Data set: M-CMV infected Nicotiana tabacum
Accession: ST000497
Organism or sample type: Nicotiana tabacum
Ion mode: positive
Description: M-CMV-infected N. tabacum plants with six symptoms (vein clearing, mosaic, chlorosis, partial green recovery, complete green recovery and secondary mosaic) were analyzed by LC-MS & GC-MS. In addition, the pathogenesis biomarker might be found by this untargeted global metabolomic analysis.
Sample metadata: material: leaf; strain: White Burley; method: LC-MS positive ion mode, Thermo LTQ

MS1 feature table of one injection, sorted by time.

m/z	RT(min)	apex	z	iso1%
904.8	0.63	1.4e4	-	-
886.8	0.63	1.4e4	-	-
961.6	0.63	1.3e4	-	-
998.6	0.63	1.3e4	1	85
760.4	0.63	1.3e4	-	-
833.6	0.63	1.3e4	-	-
977.7	0.63	1.2e4	-	-
822.7	0.63	1.2e4	-	-
360.9	0.63	1.2e4	-	-
662.8	0.63	1.1e4	-	-
988.6	0.63	1.0e4	-	-
806.5	0.63	1.0e4	-	-
928.6	0.63	9.8e3	-	-
929.8	0.63	9.7e3	-	-
594.7	0.64	5.5e4	1	25
610.7	0.64	5.3e4	-	-
191.0	0.64	5.0e4	-	-
259.0	0.64	4.8e4	-	-
358.9	0.64	4.3e4	-	-
464.8	0.64	4.3e4	-	-
112.0	0.64	4.2e4	-	-
964.5	0.64	4.1e4	1	41
678.5	0.64	3.3e4	-	-
798.5	0.64	3.1e4	1	46
778.5	0.64	3.0e4	-	-
345.0	0.64	2.4e4	-	-
444.9	0.64	2.3e4	-	-
864.5	0.64	2.0e4	-	-
596.8	0.64	2.0e4	-	-
946.4	0.64	1.9e4	-	-
428.9	0.64	1.9e4	-	-
669.6	0.64	1.9e4	-	-
966.5	0.64	1.8e4	-	-
862.5	0.64	1.8e4	-	-
211.1	0.64	1.7e4	-	-
748.6	0.64	1.7e4	-	-
884.5	0.64	1.6e4	-	-
948.6	0.64	1.4e4	-	-
923.6	0.64	1.3e4	-	-
894.7	0.64	1.3e4	-	-
877.8	0.64	1.2e4	-	-
671.4	0.64	1.2e4	-	-
705.8	0.64	1.2e4	-	-
916.4	0.64	1.1e4	1	84
866.7	0.64	1.1e4	-	-
614.6	0.64	1.1e4	-	-
738.7	0.64	1.1e4	-	-
871.4	0.64	1.0e4	-	-
983.7	0.64	9.5e3	-	-
931.6	0.64	9.4e3	-	-
587.7	0.64	9.3e3	-	-
282.9	0.64	5.1e4	-	-
450.9	0.64	5.1e4	-	-
175.0	0.64	4.4e4	-	-
784.6	0.64	4.2e4	-	-
376.1	0.64	4.1e4	-	-
199.0	0.64	3.6e4	-	-
868.5	0.64	3.4e4	-	-
702.7	0.64	3.2e4	-	-
620.6	0.64	3.1e4	-	-
786.7	0.64	2.8e4	1	44
872.3	0.64	2.5e4	1	35
701.9	0.64	2.4e4	-	-
762.6	0.64	2.3e4	1	39
874.6	0.64	2.3e4	-	-
836.7	0.64	2.1e4	-	-
780.6	0.64	2.1e4	1	55
612.9	0.64	2.0e4	-	-
785.9	0.64	1.9e4	-	-
516.8	0.64	1.8e4	-	-
665.7	0.64	1.8e4	-	-
668.6	0.64	1.7e4	-	-
954.5	0.64	1.7e4	1	83
670.5	0.64	1.7e4	-	-
524.9	0.64	1.7e4	-	-
936.7	0.64	1.7e4	1	42
585.7	0.64	1.6e4	-	-
706.8	0.64	1.6e4	-	-
743.7	0.64	1.6e4	-	-
692.8	0.64	1.6e4	1	61
667.7	0.64	1.5e4	-	-
949.5	0.64	1.5e4	-	-
903.1	0.64	1.4e4	-	-
749.7	0.64	1.4e4	-	-
938.8	0.64	1.4e4	-	-
766.6	0.64	1.3e4	-	-
981.7	0.64	1.3e4	-	-
661.9	0.64	1.3e4	-	-
586.6	0.64	1.2e4	-	-
847.0	0.64	1.2e4	-	-
698.8	0.64	1.2e4	1	65
974.6	0.64	1.2e4	-	-
622.8	0.64	1.1e4	-	-
774.6	0.64	1.1e4	-	-
777.7	0.64	1.1e4	-	-
953.5	0.64	1.1e4	-	-
996.4	0.64	1.0e4	-	-
979.6	0.64	9.9e3	-	-
325.3	0.65	4.2e4	-	-
177.1	0.65	3.6e4	-	-
